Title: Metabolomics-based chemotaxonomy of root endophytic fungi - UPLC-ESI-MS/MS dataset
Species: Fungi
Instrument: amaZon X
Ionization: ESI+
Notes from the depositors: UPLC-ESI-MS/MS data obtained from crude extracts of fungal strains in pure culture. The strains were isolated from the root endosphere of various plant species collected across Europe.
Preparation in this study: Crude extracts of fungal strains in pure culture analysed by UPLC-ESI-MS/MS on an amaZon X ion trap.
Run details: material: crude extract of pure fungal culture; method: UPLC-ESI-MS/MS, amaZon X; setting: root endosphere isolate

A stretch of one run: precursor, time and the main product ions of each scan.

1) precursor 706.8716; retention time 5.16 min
677.4915 : 0.24
656.1785 : 0.17
574.9284 : 0.19
562.0562 : 0.30
561.2505 : 0.39
560.3067 : 1.00
548.0806 : 0.22
543.8971 : 0.33
398.1651 : 0.71
380.0020 : 0.34

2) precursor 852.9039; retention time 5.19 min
842.9677 : 0.07
833.2126 : 0.08
817.1171 : 0.07
708.3977 : 0.18
707.6140 : 0.07
707.4077 : 0.54
706.6607 : 0.15
706.3718 : 1.00
603.7413 : 0.10
398.1270 : 0.17

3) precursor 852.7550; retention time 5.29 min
836.2635 : 0.23
834.1538 : 0.21
823.3032 : 0.23
816.1989 : 0.31
814.8500 : 0.31
707.4467 : 0.26
707.2733 : 0.30
706.3535 : 1.00
438.0681 : 0.26
398.1076 : 0.51

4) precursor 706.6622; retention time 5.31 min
672.5841 : 0.47
635.0049 : 0.63
612.3035 : 0.53
597.2407 : 0.56
564.0220 : 0.50
560.2137 : 0.53
458.7484 : 1.00
436.9282 : 0.83
417.1158 : 0.50
398.3716 : 0.51

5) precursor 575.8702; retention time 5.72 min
558.2606 : 0.93
556.1735 : 0.84
497.1156 : 0.59
466.2108 : 0.50
327.9592 : 0.45
304.9605 : 0.81
296.0323 : 0.72
289.9123 : 1.00
277.0674 : 0.82
237.9636 : 0.50

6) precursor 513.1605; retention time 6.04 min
497.0674 : 0.05
496.0658 : 0.08
495.0371 : 0.16
454.9838 : 0.05
443.0216 : 0.14
387.9670 : 0.21
386.9848 : 1.00
328.8860 : 0.05
317.9957 : 0.03
316.9291 : 0.21

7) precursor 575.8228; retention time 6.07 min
559.3972 : 0.59
559.0845 : 0.78
558.1586 : 0.85
556.2395 : 0.83
541.0861 : 1.00
540.1763 : 0.69
494.0585 : 0.84
472.0531 : 0.92
399.9592 : 0.78
277.0496 : 0.78

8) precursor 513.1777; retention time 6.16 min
492.8343 : 0.37
476.0028 : 0.70
464.9904 : 0.34
437.0217 : 0.49
410.8968 : 0.30
403.1101 : 0.43
396.9280 : 0.30
387.9474 : 0.58
387.0172 : 1.00
316.8592 : 0.40

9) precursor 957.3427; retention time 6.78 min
940.1730 : 0.22
939.4528 : 0.37
515.1481 : 0.79
479.0757 : 0.69
463.0835 : 0.20
461.0980 : 0.75
444.0931 : 0.53
443.0725 : 1.00
442.7542 : 0.22
329.0491 : 0.24

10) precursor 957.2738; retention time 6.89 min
939.4280 : 0.46
938.4155 : 0.47
926.3958 : 1.00
912.0303 : 0.47
904.1786 : 0.63
876.0078 : 0.47
743.2720 : 0.39
519.6780 : 0.55
491.0218 : 0.46
476.7744 : 0.48

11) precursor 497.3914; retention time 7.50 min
481.0268 : 0.05
480.0464 : 0.28
479.0997 : 1.00
462.1508 : 0.04
461.1007 : 0.03
460.9866 : 0.27
443.0183 : 0.12
418.1787 : 0.04
283.0388 : 0.04
241.9594 : 0.04

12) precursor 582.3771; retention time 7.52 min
565.1381 : 0.29
564.2462 : 1.00
562.2032 : 0.20
557.9335 : 0.26
383.9397 : 0.21
382.9363 : 0.59
382.0055 : 0.44
368.8882 : 0.27
367.9322 : 0.29
366.0065 : 0.18

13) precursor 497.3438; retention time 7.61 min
480.0920 : 0.79
479.0323 : 1.00
461.0548 : 0.49
457.4631 : 0.25
440.1467 : 0.17
413.8971 : 0.34
408.0533 : 0.41
394.0846 : 0.24
386.9589 : 0.20
302.9772 : 0.98

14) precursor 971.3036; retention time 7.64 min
951.3755 : 0.08
936.3966 : 0.07
935.6522 : 0.06
911.2905 : 0.07
910.4294 : 0.06
599.2725 : 0.06
498.0840 : 0.22
497.1416 : 1.00
495.0434 : 0.17
479.0792 : 0.11

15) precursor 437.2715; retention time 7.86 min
418.9964 : 0.20
417.2402 : 0.07
416.4742 : 0.07
399.9603 : 0.07
364.9282 : 0.08
316.9590 : 0.07
303.9436 : 0.21
302.9090 : 1.00
300.7719 : 0.08
274.1784 : 0.08

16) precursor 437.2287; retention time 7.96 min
409.9905 : 1.00
401.0104 : 0.04
367.1152 : 0.42
322.8935 : 0.12
317.0117 : 0.04
313.0827 : 0.20
301.9904 : 0.79
227.9485 : 0.14

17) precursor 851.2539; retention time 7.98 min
834.3305 : 0.06
833.4293 : 0.08
831.3969 : 0.06
804.3666 : 0.05
789.1329 : 0.06
787.2723 : 0.12
595.1168 : 0.07
437.9457 : 0.26
436.9725 : 1.00
430.1779 : 0.05

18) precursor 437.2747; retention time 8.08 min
419.8673 : 0.14
418.9312 : 0.16
351.0842 : 0.11
338.0535 : 0.12
303.8657 : 0.22
302.9086 : 1.00
288.9282 : 0.18
270.9279 : 0.12
262.9906 : 0.18
217.1161 : 0.30

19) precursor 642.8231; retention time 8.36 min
624.0710 : 0.06
596.1782 : 0.06
556.1157 : 0.06
522.2632 : 0.05
365.8579 : 0.07
349.0588 : 1.00
347.8879 : 0.20
331.9387 : 0.22
330.9566 : 0.08
317.0656 : 0.69

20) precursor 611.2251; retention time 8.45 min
594.7418 : 0.09
593.3345 : 0.06
592.5216 : 0.07
579.1787 : 0.16
506.0215 : 0.07
467.0841 : 0.06
387.9287 : 0.07
343.8970 : 0.09
323.9906 : 0.07
317.0432 : 1.00

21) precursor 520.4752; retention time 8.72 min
503.1831 : 0.24
502.1873 : 0.73
184.9404 : 0.07
183.9329 : 1.00

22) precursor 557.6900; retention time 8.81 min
540.2972 : 0.39
539.2859 : 0.93
522.3168 : 0.47
521.3123 : 1.00
503.2928 : 0.20
487.2514 : 0.14
473.1918 : 0.18
423.2089 : 0.17
409.1161 : 0.15
401.2003 : 0.19

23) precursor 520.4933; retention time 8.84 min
502.0327 : 0.29
452.2406 : 0.13
439.7776 : 0.12
438.9231 : 0.21
437.9600 : 0.29
436.9731 : 1.00
435.9942 : 0.16
364.9335 : 0.14
211.9281 : 0.12
183.9928 : 0.15

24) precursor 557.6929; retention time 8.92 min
539.1466 : 0.43
521.2792 : 0.42
498.9436 : 0.59
476.2719 : 0.33
473.9907 : 0.42
423.1781 : 0.43
415.0220 : 0.40
276.2716 : 0.35
210.9620 : 1.00
199.0846 : 0.44

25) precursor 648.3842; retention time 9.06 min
631.3603 : 0.55
629.0881 : 0.36
611.1584 : 1.00
610.8748 : 0.54
607.4907 : 0.35
547.8810 : 0.41
340.0226 : 0.35
336.0642 : 0.46
335.6806 : 0.42
332.9200 : 0.87

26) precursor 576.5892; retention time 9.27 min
560.2762 : 0.24
559.3176 : 0.18
559.1858 : 1.00
494.0531 : 0.14
449.0222 : 0.21
447.8901 : 0.14
447.0136 : 0.14
322.8423 : 0.21
321.1786 : 0.16
255.0239 : 0.18

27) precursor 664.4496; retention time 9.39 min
648.3093 : 0.36
647.3019 : 0.60
637.8031 : 0.42
608.1983 : 0.58
607.5101 : 0.35
607.1979 : 1.00
605.5854 : 0.33
551.2670 : 0.53
551.1186 : 0.89
523.3098 : 0.39

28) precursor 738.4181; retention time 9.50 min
699.8673 : 0.23
673.7727 : 0.19
587.4283 : 0.20
576.3496 : 0.36
560.4752 : 0.35
559.4456 : 0.23
558.4241 : 1.00
396.1616 : 0.35
276.1671 : 0.33
259.1411 : 0.31

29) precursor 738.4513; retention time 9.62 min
720.2208 : 0.28
655.2527 : 0.25
576.4366 : 0.46
574.2719 : 0.19
559.5614 : 0.35
558.4358 : 1.00
447.0842 : 0.17
277.1528 : 0.25
276.0889 : 0.60
259.0795 : 0.21

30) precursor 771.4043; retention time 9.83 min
687.2366 : 0.12
686.2725 : 0.47
685.2972 : 1.00
646.3759 : 0.12
645.1406 : 0.13
638.3046 : 0.08
523.1492 : 0.13
507.0574 : 0.20
479.0135 : 0.13
462.9824 : 0.08
